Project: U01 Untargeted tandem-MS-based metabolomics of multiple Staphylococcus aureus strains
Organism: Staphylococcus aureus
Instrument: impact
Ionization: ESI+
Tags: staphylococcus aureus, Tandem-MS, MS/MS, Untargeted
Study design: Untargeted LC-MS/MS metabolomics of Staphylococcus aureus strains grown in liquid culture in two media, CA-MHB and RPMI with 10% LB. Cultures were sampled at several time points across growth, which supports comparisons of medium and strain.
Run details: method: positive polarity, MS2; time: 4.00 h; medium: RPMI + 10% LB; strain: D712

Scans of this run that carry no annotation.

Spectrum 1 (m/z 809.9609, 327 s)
large: 200.1342; 215.1350; 228.1352; 229.1536; 263.1377; 264.1453; 360.1934; 361.1944; 638.3439 | small: 644.0289

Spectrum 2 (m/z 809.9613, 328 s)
large: 215.1391; 245.1063; 263.1377; 360.1918; 361.1972; 644.0063 | small: 185.0452; 229.1579; 294.1949; 368.2036

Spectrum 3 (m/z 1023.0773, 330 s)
large: 263.1350; 360.1898; 361.1923; 653.3525 | small: 116.0712; 341.1627; 522.2734; 654.3661; 933.5331; 1020.7952

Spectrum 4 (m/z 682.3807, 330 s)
large: 197.1272; 226.1226; 244.1258; 251.1463; 263.1381; 340.1578; 360.1941; 453.2474; 622.0269; 623.0359

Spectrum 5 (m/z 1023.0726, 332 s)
large: 263.1386; 360.1890; 361.1922; 653.3518 | small: 203.0974; 264.1374; 453.2574; 635.3550; 933.5501; 934.5407

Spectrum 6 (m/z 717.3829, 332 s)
large: 169.1334; 197.1305; 245.1133; 246.1129; 381.2159; 409.2099; 455.2672; 508.2765; 583.3219; 584.3267

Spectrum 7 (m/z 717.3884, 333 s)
large: 169.1347; 245.1141; 310.1385; 381.2117; 409.2061; 455.2657; 480.2796; 508.2781; 583.3242; 584.3294

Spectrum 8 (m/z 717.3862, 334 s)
large: 120.0813; 169.1347; 245.1134; 342.1881; 381.2178; 409.2090; 480.2751; 508.2835; 583.3242; 584.3280

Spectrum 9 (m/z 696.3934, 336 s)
large: 126.0522; 200.1395; 245.1139; 246.1192; 342.1793; 455.2650; 472.2891; 583.3268; 584.3228; 638.3466

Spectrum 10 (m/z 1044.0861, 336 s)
large: 245.1129; 246.1144; 342.1797; 583.3251; 584.3276; 827.4333; 828.4333; 1032.6075 | small: 355.1598; 472.2972

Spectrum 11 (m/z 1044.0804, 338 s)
large: 245.1116; 246.1145; 342.1770; 583.3222; 584.3309; 827.4335; 828.4265 | small: 829.4250; 1032.6208; 1033.6171

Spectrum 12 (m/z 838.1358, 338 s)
large: 245.1121; 340.1610; 583.3210; 653.3625; 821.4257; 827.4396; 828.4313 | small: 226.1145; 453.2418; 455.2688
